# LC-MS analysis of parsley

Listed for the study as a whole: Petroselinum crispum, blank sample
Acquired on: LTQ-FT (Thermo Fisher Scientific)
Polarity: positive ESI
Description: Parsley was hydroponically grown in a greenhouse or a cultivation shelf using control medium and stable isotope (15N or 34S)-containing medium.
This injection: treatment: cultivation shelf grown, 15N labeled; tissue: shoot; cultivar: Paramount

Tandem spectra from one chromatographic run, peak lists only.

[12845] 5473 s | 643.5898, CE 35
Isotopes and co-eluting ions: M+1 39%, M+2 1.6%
  223.0969 (7)
  279.2880 (7)
  293.1749 (5)
  348.3700 (7)
  349.3168 (57)
  397.3391 (9)
  432.3158 (7)
  454.3674 (5)
  471.3546 (6)
  576.1976 (5)
  584.7943 (7)
  597.9474 (5)
  599.4822 (5)
  602.6562 (6)
  607.5346 (5)
  612.6030 (10)
  619.1576 (7)
  623.0317 (5)
  625.4363 (100)
  626.2674 (6)
  627.5379 (8)
  634.6127 (7)

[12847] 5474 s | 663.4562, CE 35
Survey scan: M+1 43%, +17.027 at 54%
  385.2825 (4)
  495.4410 (4)
  519.4943 (4)
  551.3383 (45)
  607.3687 (100)

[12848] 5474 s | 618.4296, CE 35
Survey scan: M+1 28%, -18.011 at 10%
  221.1013 (13)
  233.2775 (14)
  237.1980 (12)
  247.1380 (10)
  253.1958 (16)
  255.1917 (25)
  273.2699 (11)
  281.2026 (10)
  285.3088 (12)
  299.1732 (16)
  307.2264 (13)
  335.2966 (17)
  341.1429 (20)
  383.3138 (21)
  401.3629 (13)
  457.3451 (17)
  490.5203 (17)
  564.5807 (12)
  567.6300 (13)
  582.4934 (100)
  599.8574 (56)
  600.6345 (56)

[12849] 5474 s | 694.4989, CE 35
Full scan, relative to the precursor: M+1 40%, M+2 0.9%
  607.4623 (4)
  663.3777 (100)
  664.4020 (55)

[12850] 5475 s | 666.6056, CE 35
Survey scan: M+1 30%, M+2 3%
  251.1727 (9)
  283.2672 (4)
  301.1896 (5)
  350.1041 (6)
  381.6887 (6)
  383.3913 (4)
  410.5026 (4)
  419.4024 (4)
  429.3249 (5)
  481.4877 (4)
  522.4426 (4)
  554.2669 (25)
  608.4268 (11)
  609.4506 (28)
  610.4666 (100)
  613.5402 (10)
  616.7415 (4)
  621.4049 (4)
  631.4838 (4)
  632.3738 (4)
  648.0551 (20)
  648.6617 (14)

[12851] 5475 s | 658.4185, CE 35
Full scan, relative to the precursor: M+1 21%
  335.3769 (10)
  349.9219 (3)
  425.1766 (4)
  443.3195 (16)
  461.4459 (100)
  479.3026 (32)
  485.8477 (4)
  605.6137 (9)
  616.4218 (4)
  623.3059 (12)
  630.5714 (6)
  639.8641 (18)
  640.5845 (7)

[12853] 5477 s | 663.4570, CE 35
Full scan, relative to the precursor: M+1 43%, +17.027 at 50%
  385.2808 (4)
  495.2885 (5)
  519.4555 (5)
  551.2994 (47)
  607.3345 (100)

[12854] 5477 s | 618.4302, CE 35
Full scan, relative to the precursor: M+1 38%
  225.0034 (25)
  237.0297 (13)
  255.1953 (14)
  266.2028 (13)
  271.1068 (20)
  272.3359 (19)
  285.3471 (12)
  297.1627 (12)
  327.8710 (12)
  361.3903 (16)
  365.3824 (15)
  375.3961 (14)
  401.3451 (13)
  414.4690 (14)
  415.3701 (29)
  457.3651 (12)
  477.5685 (20)
  491.4274 (34)
  527.4566 (21)
  583.5540 (94)
  600.5751 (37)
  601.4631 (100)

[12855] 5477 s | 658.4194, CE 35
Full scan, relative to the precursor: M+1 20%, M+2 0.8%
  335.2910 (11)
  367.4186 (3)
  430.0911 (4)
  443.5295 (3)
  461.3785 (100)
  466.7164 (4)
  479.3010 (32)
  565.4568 (6)
  569.5673 (3)
  605.3702 (10)
  622.3732 (3)
  623.7676 (6)
  626.8408 (7)
  639.4019 (4)
  640.3215 (19)

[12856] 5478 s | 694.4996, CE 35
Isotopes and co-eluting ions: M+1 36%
  607.3094 (5)
  608.4164 (3)
  663.3802 (100)
  664.4023 (57)

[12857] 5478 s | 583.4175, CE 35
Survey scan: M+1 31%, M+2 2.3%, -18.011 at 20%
  209.1369 (7)
  221.2241 (7)
  233.0480 (4)
  236.9987 (4)
  263.0899 (5)
  277.2330 (4)
  349.3533 (5)
  375.2601 (8)
  397.3909 (5)
  413.3663 (4)
  425.4300 (5)
  427.2787 (5)
  478.5474 (4)
  485.6881 (4)
  491.5166 (13)
  503.2106 (5)
  509.5682 (7)
  547.0271 (6)
  547.6875 (9)
  564.1660 (5)
  564.9566 (13)
  565.5805 (100)

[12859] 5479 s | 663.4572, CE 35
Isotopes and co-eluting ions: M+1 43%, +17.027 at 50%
  385.3048 (5)
  495.4276 (5)
  519.3716 (8)
  551.3453 (44)
  607.3521 (100)

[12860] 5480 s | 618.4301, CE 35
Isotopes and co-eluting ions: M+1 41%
  209.1853 (19)
  221.2420 (20)
  225.2576 (38)
  233.1489 (42)
  245.2828 (22)
  255.1235 (29)
  259.2086 (20)
  271.3066 (26)
  314.3913 (23)
  360.3929 (19)
  383.3177 (30)
  384.3748 (30)
  415.5076 (31)
  490.3953 (30)
  491.3753 (19)
  526.9099 (34)
  550.4647 (19)
  568.5333 (23)
  582.4805 (100)
  583.5333 (95)
  600.5466 (80)
  601.5299 (87)

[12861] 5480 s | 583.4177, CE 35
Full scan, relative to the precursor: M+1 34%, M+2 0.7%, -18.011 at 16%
  211.1207 (5)
  221.1145 (5)
  247.0801 (4)
  261.3230 (4)
  265.1814 (4)
  287.3086 (6)
  289.2392 (6)
  299.3381 (5)
  333.3987 (4)
  337.3343 (5)
  361.4321 (7)
  363.1935 (7)
  375.3200 (9)
  403.4256 (5)
  415.0197 (5)
  465.3359 (4)
  491.4528 (14)
  503.5896 (6)
  525.5173 (12)
  547.5199 (21)
  564.9127 (19)
  565.5811 (100)

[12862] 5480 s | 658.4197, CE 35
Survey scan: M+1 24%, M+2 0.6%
  201.0340 (7)
  335.2833 (14)
  359.3523 (4)
  361.4191 (4)
  421.3558 (3)
  443.4169 (17)
  461.4575 (100)
  479.3810 (39)
  587.2902 (5)
  599.4730 (4)
  604.9422 (4)
  605.5933 (9)
  609.3438 (4)
  622.8425 (11)
  623.5672 (4)
  640.3580 (13)

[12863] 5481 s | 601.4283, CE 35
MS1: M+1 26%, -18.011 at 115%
  197.2224 (4)
  209.1982 (4)
  221.2419 (10)
  225.1928 (7)
  236.1410 (4)
  241.2802 (5)
  297.1808 (7)
  357.4072 (3)
  361.3066 (5)
  395.2982 (3)
  415.4749 (4)
  490.4571 (3)
  491.3365 (4)
  495.3813 (4)
  503.8099 (4)
  509.4576 (8)
  541.4833 (9)
  547.4537 (5)
  564.8696 (7)
  565.5132 (38)
  582.7924 (27)
  583.5668 (100)

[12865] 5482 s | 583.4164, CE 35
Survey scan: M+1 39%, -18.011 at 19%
  185.1380 (3)
  209.2545 (4)
  221.1187 (8)
  233.2309 (4)
  261.2474 (3)
  273.1555 (4)
  283.3301 (4)
  287.2363 (4)
  301.2415 (3)
  317.1000 (3)
  345.2338 (4)
  357.4123 (4)
  361.1835 (4)
  363.3476 (3)
  375.4639 (5)
  415.3835 (4)
  491.4677 (14)
  525.6540 (4)
  541.4863 (4)
  547.4178 (10)
  564.4018 (9)
  565.5145 (100)

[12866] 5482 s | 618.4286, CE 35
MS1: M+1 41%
  197.1388 (17)
  209.1432 (17)
  221.2722 (30)
  222.2558 (21)
  233.2043 (54)
  234.2709 (14)
  255.3034 (34)
  261.2711 (15)
  270.1360 (29)
  271.2433 (19)
  297.3445 (14)
  360.2631 (26)
  366.2497 (15)
  383.3847 (26)
  414.3552 (28)
  415.3964 (14)
  567.6946 (24)
  568.4423 (17)
  582.4330 (100)
  583.4785 (88)
  600.3969 (66)
  601.3856 (59)

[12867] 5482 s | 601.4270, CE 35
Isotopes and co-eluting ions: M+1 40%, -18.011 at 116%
  215.2234 (4)
  221.1177 (11)
  223.1234 (5)
  225.1099 (8)
  233.1998 (10)
  275.2424 (7)
  291.1537 (6)
  337.3668 (5)
  361.2639 (5)
  397.3986 (5)
  401.4148 (5)
  415.3250 (5)
  491.5687 (6)
  503.3677 (5)
  508.4512 (7)
  509.5409 (13)
  521.4821 (7)
  541.4521 (6)
  542.9351 (5)
  565.4662 (33)
  582.5897 (31)
  583.5668 (100)

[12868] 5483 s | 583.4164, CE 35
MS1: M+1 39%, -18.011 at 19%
  209.2372 (5)
  221.2020 (10)
  225.2400 (7)
  291.2624 (4)
  333.3713 (6)
  343.3731 (5)
  349.2711 (5)
  357.3134 (5)
  363.3811 (4)
  375.3997 (9)
  397.3528 (4)
  415.4340 (6)
  491.4413 (15)
  492.4118 (7)
  525.4725 (9)
  526.4341 (4)
  538.0585 (4)
  547.4212 (12)
  548.4929 (7)
  565.4477 (100)
  566.5001 (40)
  567.3157 (7)

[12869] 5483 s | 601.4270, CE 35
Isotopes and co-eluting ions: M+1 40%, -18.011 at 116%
  175.2170 (9)
  185.8239 (5)
  194.9725 (5)
  224.0857 (4)
  225.2575 (5)
  239.9955 (4)
  265.1670 (4)
  299.2205 (4)
  305.3433 (4)
  316.2634 (5)
  344.2759 (5)
  364.3500 (5)
  378.7619 (6)
  433.3531 (4)
  491.2769 (4)
  492.5888 (4)
  528.4797 (4)
  542.5561 (8)
  566.5903 (33)
  569.5309 (4)
  584.1300 (100)
  584.7463 (45)

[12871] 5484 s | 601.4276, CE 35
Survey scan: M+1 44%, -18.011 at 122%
  196.8423 (4)
  221.1450 (8)
  225.1983 (8)
  233.1701 (10)
  237.1919 (5)
  239.2361 (4)
  247.2078 (6)
  277.2594 (4)
  287.2195 (4)
  349.3727 (6)
  363.1606 (4)
  367.2731 (4)
  415.3795 (7)
  433.3788 (6)
  491.4855 (12)
  507.5858 (4)
  508.6520 (9)
  509.4624 (11)
  565.5001 (28)
  572.5027 (5)
  582.7299 (38)
  583.4766 (100)

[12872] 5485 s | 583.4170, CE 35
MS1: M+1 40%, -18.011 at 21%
  197.0927 (4)
  221.1351 (9)
  225.1095 (5)
  233.1653 (6)
  247.1306 (5)
  275.3076 (4)
  289.3380 (4)
  343.3197 (4)
  357.3256 (5)
  361.3210 (5)
  375.4032 (8)
  415.3864 (7)
  483.5240 (5)
  491.5427 (17)
  492.5143 (4)
  509.5313 (5)
  525.6490 (6)
  547.4593 (11)
  548.4236 (4)
  565.4653 (100)
  566.4779 (34)
  567.3967 (5)

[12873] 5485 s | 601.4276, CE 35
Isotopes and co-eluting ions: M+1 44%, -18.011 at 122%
  197.1078 (5)
  225.0782 (4)
  307.3216 (3)
  308.3196 (3)
  361.3510 (11)
  366.3763 (3)
  376.4059 (5)
  415.3507 (9)
  416.3152 (7)
  417.4534 (5)
  468.0633 (3)
  510.7302 (4)
  522.5405 (3)
  560.1709 (3)
  566.5188 (34)
  583.5872 (28)
  584.5980 (100)

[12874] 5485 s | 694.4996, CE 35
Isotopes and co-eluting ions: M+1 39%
  607.3500 (6)
  663.3755 (100)

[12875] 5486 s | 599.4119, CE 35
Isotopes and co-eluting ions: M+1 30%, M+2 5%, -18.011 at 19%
  211.1430 (4)
  221.1249 (25)
  233.1893 (10)
  299.2966 (9)
  355.3021 (4)
  365.3321 (7)
  379.3425 (8)
  391.3655 (5)
  413.4041 (5)
  417.3678 (9)
  419.3701 (9)
  423.6628 (4)
  427.3416 (4)
  431.4040 (9)
  441.5350 (5)
  507.4514 (52)
  523.3063 (5)
  525.4216 (5)
  545.6032 (5)
  557.6398 (5)
  563.3998 (21)
  581.4709 (100)

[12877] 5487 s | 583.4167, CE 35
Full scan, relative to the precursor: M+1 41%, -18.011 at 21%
  221.2752 (7)
  225.1664 (4)
  233.1797 (4)
  247.1283 (4)
  283.3126 (4)
  299.2664 (5)
  343.3300 (6)
  345.3069 (5)
  349.3735 (4)
  357.4373 (4)
  361.4114 (5)
  375.4572 (7)
  397.4181 (4)
  415.3571 (4)
  483.4545 (5)
  491.3487 (15)
  492.4596 (8)
  525.4783 (5)
  527.5507 (5)
  547.4572 (13)
  565.5170 (100)
  566.4804 (28)

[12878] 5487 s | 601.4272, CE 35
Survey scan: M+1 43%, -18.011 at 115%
  226.2180 (8)
  232.9994 (6)
  247.1785 (7)
  283.1410 (6)
  302.2003 (5)
  303.3574 (6)
  353.3844 (9)
  376.3299 (12)
  398.4045 (9)
  413.1332 (6)
  415.4106 (15)
  420.5056 (8)
  491.5806 (6)
  504.4045 (10)
  509.6671 (6)
  510.5030 (8)
  522.1667 (8)
  543.5821 (5)
  565.7610 (6)
  566.5618 (19)
  583.4988 (60)
  584.4786 (100)

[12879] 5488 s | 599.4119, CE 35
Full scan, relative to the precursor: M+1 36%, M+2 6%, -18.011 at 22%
  221.1915 (8)
  233.2052 (7)
  239.2909 (7)
  263.2426 (4)
  273.3408 (6)
  275.1819 (5)
  289.2722 (5)
  359.3064 (5)
  373.3698 (9)
  377.1544 (8)
  391.3430 (16)
  415.3965 (10)
  417.3417 (5)
  431.3813 (5)
  441.3636 (7)
  507.3759 (30)
  523.5497 (6)
  539.5052 (5)
  541.4626 (6)
  563.4219 (19)
  580.6866 (14)
  581.4885 (100)

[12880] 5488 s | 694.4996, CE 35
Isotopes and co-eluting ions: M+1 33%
  607.3716 (6)
  663.4033 (100)

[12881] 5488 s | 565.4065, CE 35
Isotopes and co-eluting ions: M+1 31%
  207.1878 (8)
  209.1912 (13)
  221.2186 (17)
  235.1342 (9)
  247.1467 (10)
  271.1190 (92)
  275.2213 (14)
  301.1611 (8)
  303.3527 (10)
  329.2902 (9)
  331.1769 (15)
  345.3263 (11)
  357.3570 (23)
  365.1989 (10)
  385.4101 (13)
  407.4365 (8)
  433.2086 (37)
  465.4867 (19)
  473.4718 (51)
  507.5378 (12)
  509.5049 (12)
  547.4612 (100)

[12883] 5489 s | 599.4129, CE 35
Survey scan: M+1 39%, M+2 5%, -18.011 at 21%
  221.2540 (14)
  225.2113 (6)
  237.2428 (7)
  247.3062 (5)
  275.1744 (6)
  287.3119 (6)
  299.2487 (9)
  373.0992 (6)
  377.1868 (15)
  379.3269 (7)
  389.2586 (5)
  391.3349 (15)
  415.3714 (5)
  417.3293 (6)
  419.4040 (5)
  431.4406 (9)
  459.2493 (8)
  507.3925 (42)
  541.4460 (7)
  563.2498 (14)
  580.9292 (22)
  581.5729 (100)

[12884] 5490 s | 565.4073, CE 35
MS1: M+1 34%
  209.1182 (8)
  221.1505 (20)
  223.1773 (11)
  235.2995 (8)
  237.1410 (9)
  249.2058 (8)
  271.0253 (99)
  287.2152 (13)
  315.1788 (8)
  331.3542 (19)
  343.3264 (13)
  357.3373 (15)
  397.4169 (15)
  409.2941 (10)
  433.1372 (43)
  465.5070 (16)
  473.3913 (43)
  491.4852 (9)
  507.6105 (8)
  529.4332 (20)
  546.8093 (24)
  547.6250 (100)

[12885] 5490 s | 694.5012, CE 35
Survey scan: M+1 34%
  607.4221 (7)
  663.4099 (100)

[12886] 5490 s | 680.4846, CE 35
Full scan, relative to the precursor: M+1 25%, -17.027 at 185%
  260.2069 (4)
  329.3564 (6)
  339.0684 (4)
  375.3325 (100)
  393.1646 (24)
  401.3850 (8)
  443.7065 (6)
  483.5889 (5)
  494.0134 (3)
  516.3203 (4)
  537.3826 (13)
  576.6245 (5)
  592.6176 (5)
  619.3127 (7)
  624.3803 (7)
  627.4894 (14)
  630.9567 (4)
  661.6915 (9)
  662.3571 (21)
  663.6396 (14)

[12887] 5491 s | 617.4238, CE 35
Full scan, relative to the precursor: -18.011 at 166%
  221.2401 (5)
  222.0545 (4)
  225.2835 (4)
  233.1604 (5)
  275.1439 (4)
  315.2109 (3)
  361.2460 (4)
  375.0277 (4)
  377.3198 (5)
  379.6682 (4)
  398.4682 (3)
  406.8295 (3)
  431.4294 (4)
  437.3929 (5)
  524.2791 (4)
  545.2928 (4)
  559.4887 (3)
  581.5237 (22)
  594.3728 (4)
  598.7451 (24)
  599.5456 (100)

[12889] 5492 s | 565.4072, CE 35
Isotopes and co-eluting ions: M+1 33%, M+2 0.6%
  221.1604 (11)
  223.2594 (13)
  237.2446 (9)
  259.1630 (13)
  271.1497 (96)
  273.2400 (11)
  275.1934 (9)
  317.3323 (10)
  331.3683 (9)
  345.4234 (12)
  357.3441 (19)
  385.3356 (9)
  397.4580 (15)
  407.4722 (9)
  421.3450 (7)
  433.1049 (34)
  465.4689 (15)
  473.4162 (37)
  507.4847 (15)
  509.5664 (15)
  529.4743 (10)
  547.5180 (100)

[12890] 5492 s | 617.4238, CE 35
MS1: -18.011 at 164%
  209.1094 (9)
  221.1558 (13)
  225.0967 (4)
  233.2892 (6)
  239.1794 (7)
  285.0360 (5)
  335.2433 (6)
  359.2030 (5)
  365.2368 (8)
  379.0013 (12)
  427.4055 (6)
  499.4766 (6)
  519.4191 (7)
  546.2299 (5)
  559.6047 (11)
  563.5104 (7)
  570.9690 (5)
  573.6728 (4)
  581.4720 (33)
  598.7636 (22)
  599.4045 (100)
  600.7371 (4)

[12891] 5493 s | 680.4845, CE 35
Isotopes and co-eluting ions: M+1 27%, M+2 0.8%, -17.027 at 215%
  249.1813 (5)
  283.2640 (4)
  300.9977 (3)
  351.3294 (7)
  375.2585 (100)
  379.3940 (4)
  380.3080 (4)
  389.1111 (3)
  392.8541 (4)
  483.6871 (5)
  537.5436 (11)
  546.4748 (7)
  569.5139 (4)
  602.6122 (4)
  620.4214 (11)
  624.7061 (8)
  636.7895 (6)
  660.3346 (11)
  661.8420 (13)
  662.4481 (9)
  663.4285 (12)
  671.3843 (5)

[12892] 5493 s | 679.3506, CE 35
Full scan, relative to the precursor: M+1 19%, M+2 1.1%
  273.2767 (8)
  327.2980 (9)
  364.9897 (9)
  369.4068 (9)
  401.3160 (54)
  428.5146 (15)
  464.0651 (8)
  470.2689 (8)
  517.2653 (8)
  535.5250 (37)
  577.5620 (9)
  583.1129 (13)
  595.6376 (11)
  621.6641 (15)
  624.8911 (14)
  632.5596 (31)
  633.6082 (11)
  634.5610 (10)
  636.5970 (11)
  660.4537 (33)
  661.3757 (100)
  670.1473 (13)

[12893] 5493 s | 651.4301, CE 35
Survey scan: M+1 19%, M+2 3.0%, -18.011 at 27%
  271.1226 (100)
  433.2097 (5)
  519.1962 (69)
  565.1979 (8)
  633.4201 (5)

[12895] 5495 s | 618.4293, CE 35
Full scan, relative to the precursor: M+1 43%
  209.1473 (11)
  221.1841 (23)
  225.1426 (19)
  233.2357 (19)
  237.1549 (12)
  255.0975 (22)
  270.2612 (14)
  273.1439 (12)
  337.3455 (13)
  360.4133 (12)
  365.4333 (12)
  383.3192 (34)
  399.4574 (13)
  414.4789 (21)
  490.5607 (18)
  549.5150 (12)
  564.4732 (15)
  567.5610 (17)
  582.0054 (37)
  582.6299 (100)
  599.4318 (33)
  600.5315 (73)

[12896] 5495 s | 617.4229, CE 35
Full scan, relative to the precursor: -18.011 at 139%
  200.2463 (4)
  212.1534 (3)
  221.0548 (6)
  233.2550 (3)
  286.2216 (4)
  335.3179 (9)
  363.3159 (5)
  379.2778 (3)
  411.7119 (3)
  437.5186 (6)
  490.3563 (4)
  524.5755 (4)
  525.4518 (13)
  539.3510 (6)
  559.4370 (4)
  573.5577 (4)
  581.3937 (22)
  585.3669 (5)
  598.7995 (28)
  599.5379 (100)
  600.8187 (4)

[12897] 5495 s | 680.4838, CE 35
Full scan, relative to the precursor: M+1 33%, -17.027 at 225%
  257.0148 (3)
  339.1008 (11)
  357.3245 (14)
  375.3205 (100)
  383.8255 (3)
  393.4343 (16)
  401.1482 (6)
  462.2032 (3)
  468.3613 (5)
  478.7606 (3)
  490.8037 (5)
  519.2332 (4)
  528.7394 (4)
  535.1619 (3)
  536.2634 (8)
  537.3941 (4)
  539.4744 (3)
  623.5620 (7)
  636.4443 (7)
  649.2703 (3)
  661.7711 (21)
  662.6019 (11)

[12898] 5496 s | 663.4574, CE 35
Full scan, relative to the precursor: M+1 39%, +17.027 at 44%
  385.3074 (7)
  495.3380 (3)
  519.3975 (5)
  520.4351 (3)
  551.3118 (41)
  552.3763 (28)
  607.3740 (100)
  608.3347 (68)

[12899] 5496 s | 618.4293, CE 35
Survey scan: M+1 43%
  197.1724 (18)
  210.1125 (17)
  255.2063 (21)
  259.2995 (14)
  263.2847 (16)
  312.0211 (32)
  365.4031 (13)
  384.4024 (16)
  385.2306 (20)
  401.2045 (13)
  415.3367 (13)
  457.3208 (12)
  477.2778 (13)
  491.4990 (21)
  497.3381 (12)
  514.3289 (13)
  569.6123 (21)
  583.2723 (44)
  584.5090 (100)
  601.6106 (17)
  602.4312 (78)
  603.3674 (19)

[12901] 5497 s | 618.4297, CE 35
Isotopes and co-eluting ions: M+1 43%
  211.2654 (8)
  221.2557 (10)
  225.1803 (10)
  233.2093 (18)
  237.2269 (7)
  247.1285 (8)
  255.2684 (18)
  270.2546 (7)
  273.2701 (9)
  275.3182 (7)
  299.2960 (8)
  347.3510 (7)
  365.3939 (8)
  383.3598 (19)
  414.3972 (16)
  490.3876 (17)
  549.4955 (11)
  564.5380 (9)
  567.4488 (12)
  582.4122 (100)
  599.5747 (30)
  600.5203 (47)

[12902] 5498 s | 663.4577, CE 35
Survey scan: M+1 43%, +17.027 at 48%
  385.2771 (6)
  519.4079 (6)
  520.3881 (3)
  551.3594 (38)
  552.3411 (23)
  607.3342 (100)
  608.3907 (55)

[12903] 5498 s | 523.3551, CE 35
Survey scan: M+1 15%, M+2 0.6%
  185.0719 (34)
  505.4907 (100)

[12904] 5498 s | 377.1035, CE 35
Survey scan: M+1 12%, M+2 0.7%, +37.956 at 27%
  131.0214 (8)
  135.0457 (6)
  145.0706 (5)
  158.9304 (14)
  163.0172 (78)
  173.0081 (22)
  187.0677 (21)
  191.0201 (36)
  199.0279 (100)
  213.1319 (6)
  215.0940 (5)
  239.1159 (3)
  317.1374 (5)
  321.2801 (6)
  327.1063 (10)
  331.1887 (7)
  345.1001 (40)
  349.2275 (60)
  358.3787 (6)
  359.2626 (47)

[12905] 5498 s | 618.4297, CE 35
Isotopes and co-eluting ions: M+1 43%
  221.9643 (42)
  245.0285 (33)
  261.2015 (20)
  287.3307 (19)
  288.2385 (45)
  302.3331 (21)
  328.1675 (20)
  339.3014 (20)
  387.3557 (19)
  413.2820 (20)
  416.4556 (19)
  428.3187 (24)
  477.8175 (20)
  478.5376 (31)
  491.3392 (32)
  492.3900 (24)
  574.3376 (20)
  583.5518 (51)
  584.3906 (100)
  601.9416 (35)
  602.5479 (90)
  603.5229 (28)

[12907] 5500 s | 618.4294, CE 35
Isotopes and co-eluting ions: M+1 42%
  221.1336 (17)
  223.1705 (8)
  233.2384 (23)
  235.2532 (8)
  237.1664 (12)
  255.3158 (16)
  261.2404 (8)
  270.2476 (10)
  271.2250 (8)
  273.2198 (8)
  291.3458 (8)
  299.3206 (10)
  383.3661 (17)
  399.4158 (10)
  414.3071 (15)
  476.5317 (9)
  490.3292 (15)
  564.5202 (13)
  567.5790 (12)
  582.4164 (100)
  599.5510 (26)
  600.4745 (69)

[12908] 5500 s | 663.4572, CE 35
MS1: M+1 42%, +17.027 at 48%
  385.3137 (3)
  495.4271 (6)
  519.4608 (4)
  551.3515 (47)
  607.3347 (100)

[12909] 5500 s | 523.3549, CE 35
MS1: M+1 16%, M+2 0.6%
  185.0401 (34)
  505.4131 (100)

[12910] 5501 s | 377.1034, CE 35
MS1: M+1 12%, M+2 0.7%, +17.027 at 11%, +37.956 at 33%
  131.0194 (7)
  135.0530 (4)
  145.0260 (4)
  159.0017 (13)
  163.0294 (74)
  171.0753 (3)
  173.0322 (16)
  187.0144 (22)
  191.1127 (32)
  198.9849 (100)
  213.0391 (6)
  215.0857 (4)
  237.1164 (3)
  317.1647 (6)
  321.1504 (5)
  327.2046 (11)
  331.1190 (6)
  341.0212 (4)
  345.2677 (32)
  349.1823 (53)
  358.6619 (9)
  359.2856 (30)

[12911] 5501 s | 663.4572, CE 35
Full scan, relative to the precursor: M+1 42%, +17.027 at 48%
  385.2630 (4)
  519.4463 (4)
  551.3584 (37)
  552.2905 (23)
  607.3590 (100)
  608.4512 (55)

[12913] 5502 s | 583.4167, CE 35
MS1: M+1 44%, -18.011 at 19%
  221.1594 (8)
  225.1011 (7)
  233.2351 (7)
  247.2249 (4)
  263.1590 (3)
  275.3069 (5)
  283.1257 (4)
  317.2582 (4)
  329.3935 (4)
  349.2883 (4)
  357.2412 (4)
  361.2695 (3)
  375.3759 (10)
  491.4525 (13)
  503.3835 (6)
  507.4302 (4)
  509.5235 (4)
  525.6498 (3)
  527.5258 (3)
  547.5591 (10)
  564.4802 (15)
  565.4958 (100)

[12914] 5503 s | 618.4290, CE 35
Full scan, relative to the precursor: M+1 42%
  225.1865 (20)
  233.2517 (18)
  237.1792 (14)
  259.1429 (14)
  270.2388 (23)
  271.2267 (16)
  285.0739 (17)
  289.2300 (19)
  291.3082 (17)
  360.2769 (16)
  365.3836 (15)
  383.2939 (20)
  384.3512 (20)
  414.3002 (14)
  477.5296 (15)
  490.3904 (19)
  550.5768 (13)
  567.6661 (12)
  582.5351 (100)
  583.5856 (85)
  600.4540 (70)
  601.5211 (91)

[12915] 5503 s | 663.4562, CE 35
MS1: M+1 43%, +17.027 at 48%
  495.4376 (4)
  551.3366 (45)
  607.3468 (100)

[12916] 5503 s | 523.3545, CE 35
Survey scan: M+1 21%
  185.1064 (30)
  505.3864 (100)

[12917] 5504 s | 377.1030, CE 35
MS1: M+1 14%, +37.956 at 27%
  130.9935 (6)
  135.0079 (5)
  145.0706 (4)
  159.0088 (14)
  163.0431 (80)
  173.0382 (21)
  186.9828 (23)
  191.0788 (39)
  199.0196 (100)
  212.9673 (7)
  215.1229 (4)
  289.2186 (4)
  299.2089 (4)
  317.1164 (7)
  327.1840 (12)
  331.2819 (8)
  345.1234 (47)
  349.2265 (59)
  359.2560 (38)

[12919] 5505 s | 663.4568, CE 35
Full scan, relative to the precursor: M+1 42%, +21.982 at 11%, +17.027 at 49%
  495.3874 (5)
  551.3380 (47)
  607.3613 (100)

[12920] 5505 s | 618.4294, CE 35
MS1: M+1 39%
  221.0692 (10)
  224.2366 (12)
  226.1436 (9)
  233.2457 (31)
  234.1783 (9)
  255.2634 (20)
  263.2841 (9)
  271.2610 (9)
  287.1721 (12)
  299.1631 (11)
  308.2722 (12)
  337.3638 (9)
  349.3663 (15)
  360.4244 (11)
  384.3368 (23)
  477.5532 (19)
  491.4531 (10)
  568.5847 (22)
  582.4490 (23)
  583.5305 (52)
  600.4985 (19)
  601.4028 (100)
